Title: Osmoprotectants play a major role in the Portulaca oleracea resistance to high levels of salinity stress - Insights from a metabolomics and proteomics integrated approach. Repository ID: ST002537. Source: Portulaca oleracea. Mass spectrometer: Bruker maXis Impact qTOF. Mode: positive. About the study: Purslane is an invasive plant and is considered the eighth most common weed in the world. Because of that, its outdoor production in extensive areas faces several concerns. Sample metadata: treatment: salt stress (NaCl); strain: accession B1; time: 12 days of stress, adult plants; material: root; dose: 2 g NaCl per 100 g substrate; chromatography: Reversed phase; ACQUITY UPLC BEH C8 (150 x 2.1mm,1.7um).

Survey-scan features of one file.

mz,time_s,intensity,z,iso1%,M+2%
406.329,769,7.2e2,-,-,-
359.316,769,7.2e2,-,-,-
368.883,769,7.2e2,-,-,-
468.389,770,9.1e2,-,-,-
797.579,770,8.8e2,-,-,-
360.323,770,7.6e2,-,-,-
681.492,771,1.1e3,-,-,-
810.077,771,7.7e2,-,-,-
397.272,771,7.0e2,-,-,-
388.254,771,1.1e3,-,-,-
925.659,771,9.4e2,-,-,-
758.551,772,9.2e2,-,-,-
306.894,772,1.1e3,-,-,-
777.897,772,8.2e2,3,147,-
739.201,773,9.7e2,-,-,-
383.364,773,7.8e2,-,-,-
299.258,773,7.4e2,-,-,-
1013.225,773,9.1e2,-,-,-
700.507,773,8.4e2,-,-,-
681.829,773,7.3e2,-,-,-
897.142,774,1.0e3,-,-,-
874.968,774,9.0e2,-,-,-
300.929,775,9.5e2,-,-,-
894.315,775,9.0e2,-,-,-
486.306,775,8.9e2,-,-,-
367.113,775,8.4e2,-,-,-
913.662,775,7.4e2,-,-,-
720.526,776,9.7e2,-,-,-
983.702,776,7.9e2,-,-,-
360.322,776,7.7e2,-,-,-
507.515,776,8.4e2,-,-,-
959.963,776,7.4e2,-,-,-
308.192,777,7.2e2,-,-,-
1129.312,777,8.2e2,-,-,-
984.204,778,8.8e2,-,-,-
1071.268,778,8.2e2,-,-,-
925.661,778,9.6e2,-,-,-
406.329,778,8.4e2,-,-,-
797.915,778,8.0e2,-,-,-
855.619,779,1.1e3,-,-,-
835.939,779,7.5e2,-,-,-
952.360,779,7.2e2,-,-,-
433.331,779,1.0e3,-,-,-
680.479,779,8.2e2,-,-,-
661.814,780,8.7e2,-,-,-
526.431,780,7.1e2,-,-,-
359.316,780,7.2e2,-,-,-
482.405,781,9.1e2,-,-,-
817.261,781,8.7e2,-,-,-
294.878,781,8.6e2,-,-,-
681.160,781,8.4e2,3,160,-
431.240,781,7.5e2,-,-,-
926.159,781,7.4e2,-,-,-
297.242,781,7.1e2,-,-,-
438.379,782,1.1e3,-,-,-
308.195,782,7.9e2,-,-,-
424.896,783,1.3e3,-,-,-
954.684,783,1.1e3,-,-,-
751.536,783,8.3e2,-,-,-
300.929,783,8.1e2,-,-,-
773.618,784,1.1e3,-,-,-
424.363,784,8.3e2,-,-,-
933.343,784,7.9e2,-,-,-
984.204,785,1.1e3,2,75,-
788.586,785,9.1e2,-,-,-
297.878,785,8.1e2,-,-,-
1042.246,785,1.0e3,-,-,-
549.406,785,9.7e2,-,-,-
473.827,785,7.6e2,-,-,-
797.579,786,1.0e3,-,-,-
838.599,786,9.4e2,-,-,-
623.031,786,7.6e2,-,-,-
533.530,786,8.7e2,-,-,-
750.630,786,8.5e2,-,-,-
758.547,786,7.1e2,3,152,-
955.184,787,8.0e2,-,-,-
693.496,787,7.8e2,-,-,-
512.414,787,7.2e2,-,-,-
368.426,787,8.6e2,-,-,-
867.617,787,8.6e2,-,-,-
739.202,787,8.4e2,-,-,-
297.243,788,8.9e2,-,-,-
816.592,788,8.2e2,3,154,-
507.513,788,1.0e3,-,-,-
959.963,788,7.2e2,-,-,-
523.864,789,9.6e2,-,-,-
1012.724,789,8.8e2,2,115,-
362.864,789,8.0e2,-,-,-
752.038,789,7.9e2,-,-,-
896.640,790,1.1e3,-,-,-
685.589,790,9.0e2,-,-,-
868.121,790,8.2e2,-,-,-
778.567,790,8.0e2,-,-,-
308.194,790,7.8e2,-,-,-
353.266,791,1.0e3,-,-,-
361.027,791,7.8e2,-,-,-
700.841,791,1.3e3,-,-,-
739.872,791,9.4e2,-,-,-
719.854,791,7.5e2,-,-,-
839.099,792,1.2e3,-,-,-
681.494,792,1.2e3,-,-,-
722.515,792,7.9e2,-,-,-
693.996,793,1.1e3,-,-,-
836.607,794,7.2e2,-,-,-
664.464,794,9.5e2,-,-,-
453.784,794,7.4e2,-,-,-
345.133,795,1.4e3,-,-,-
758.551,795,1.0e3,-,-,-
431.240,795,8.7e2,-,-,-
955.685,795,7.4e2,-,-,-
693.496,795,7.2e2,-,-,-
797.912,795,1.0e3,-,-,-
368.426,795,1.0e3,-,-,-
297.243,795,7.9e2,-,-,-
781.059,796,8.9e2,-,-,-
954.683,796,7.8e2,-,-,-
867.619,797,1.0e3,-,-,-
509.849,797,7.4e2,-,-,-
809.577,797,1.1e3,2,103,-
855.619,797,8.7e2,-,-,-
1041.748,797,8.3e2,-,-,-
887.653,798,1.3e3,-,-,-
984.206,798,1.1e3,-,-,-
817.260,798,7.6e2,-,-,-
409.384,798,7.4e2,-,-,-
797.242,798,7.3e2,3,142,-
866.724,798,1.4e3,-,-,-
642.801,798,7.9e2,-,-,-
874.968,799,9.3e2,-,-,-
897.141,799,8.8e2,-,-,-
926.664,799,7.2e2,-,-,-
780.556,799,1.0e3,-,-,-
300.930,799,9.4e2,-,-,-
868.122,799,8.9e2,-,-,-
468.389,800,9.1e2,-,-,-
1013.226,800,9.2e2,-,-,-
507.513,800,8.0e2,-,-,-
894.316,800,7.3e2,-,-,-
453.784,801,8.9e2,-,-,-
855.283,802,7.5e2,-,-,-
489.806,802,7.1e2,-,-,-
438.379,802,1.0e3,-,-,-
397.271,803,9.1e2,-,-,-
752.038,803,8.6e2,-,-,-
687.546,803,7.9e2,-,-,-
486.306,804,9.2e2,-,-,-
671.574,804,8.4e2,-,-,-
406.330,804,9.3e2,-,-,-
681.637,805,1.1e3,-,-,-
719.855,805,7.9e2,-,-,-
797.246,805,7.4e2,-,-,-
778.567,805,7.3e2,-,-,-
367.113,806,1.1e3,-,-,-
810.079,806,9.6e2,-,-,-
1129.312,806,9.0e2,-,-,-
777.897,806,8.5e2,-,-,-
838.598,807,1.2e3,-,-,-
523.863,807,1.0e3,-,-,-
681.160,807,8.9e2,-,-,-
290.183,807,8.1e2,-,-,-
720.190,808,1.0e3,-,-,-
473.829,808,7.4e2,-,-,-
913.995,808,7.2e2,-,-,-
1042.243,808,9.8e2,-,-,-
816.926,808,9.4e2,-,-,-
1013.729,808,8.2e2,-,-,-
855.620,808,8.1e2,-,-,-
353.266,808,7.8e2,-,-,-
758.221,809,8.1e2,-,-,-
308.194,809,7.5e2,-,-,-
955.184,809,9.4e2,-,-,-
723.015,809,7.2e2,-,-,-
760.217,810,8.0e2,-,-,-
926.663,810,7.6e2,-,-,-
983.701,810,7.6e2,-,-,-
526.432,810,7.6e2,-,-,-
855.955,811,8.8e2,-,-,-
739.204,811,8.3e2,-,-,-
371.225,811,7.2e2,-,-,-
720.523,812,1.0e3,-,-,-
896.641,812,9.2e2,-,-,-
781.058,812,7.9e2,-,-,-
855.284,812,7.4e2,-,-,-
1042.252,812,7.8e2,-,-,-
424.896,813,1.3e3,-,-,-
868.121,813,1.0e3,-,-,-
522.597,813,7.9e2,-,-,-
426.409,813,8.0e2,-,-,-
810.076,813,7.8e2,-,-,-
752.037,813,7.6e2,-,-,-
797.579,814,1.2e3,-,-,-
703.566,814,1.0e3,-,-,-
894.316,814,9.2e2,-,-,-
513.842,814,7.5e2,-,-,-
894.745,814,1.3e3,-,-,-
839.100,814,9.3e2,-,-,-
758.552,814,8.3e2,-,-,-
531.854,814,8.2e2,-,-,-
489.807,815,1.1e3,-,-,-
549.406,815,1.0e3,-,-,-
